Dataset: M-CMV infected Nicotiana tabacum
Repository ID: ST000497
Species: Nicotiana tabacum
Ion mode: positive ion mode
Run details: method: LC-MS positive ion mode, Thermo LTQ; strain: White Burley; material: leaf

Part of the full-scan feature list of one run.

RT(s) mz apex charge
32 262.8 6.5e4 -
32 517.0 5.0e4 1
32 193.0 4.8e4 -
32 156.1 4.2e4 -
32 142.9 3.6e4 -
32 515.1 3.6e4 -
32 264.8 3.1e4 -
32 417.9 3.0e4 -
32 744.7 2.8e4 -
32 485.0 2.7e4 -
32 303.1 2.6e4 -
32 415.0 2.6e4 -
32 230.9 2.5e4 -
32 756.2 2.4e4 -
32 537.2 2.2e4 -
32 573.2 2.2e4 -
32 487.0 2.2e4 -
32 363.7 2.2e4 -
32 482.6 1.9e4 -
32 664.7 1.9e4 -
32 729.7 1.9e4 -
32 486.1 1.8e4 -
32 487.8 1.7e4 -
32 722.1 1.6e4 -
32 362.9 1.6e4 -
32 711.1 1.5e4 -
32 685.5 1.4e4 -
32 392.8 1.4e4 -
32 969.8 1.4e4 -
33 305.7 5.6e4 -
33 416.8 4.8e4 -
33 401.6 4.7e4 -
33 160.0 4.5e4 -
33 250.8 4.4e4 -
33 134.0 4.2e4 -
33 559.7 3.0e4 -
33 545.2 2.9e4 -
33 601.9 2.8e4 -
33 206.0 2.7e4 -
33 428.6 2.7e4 -
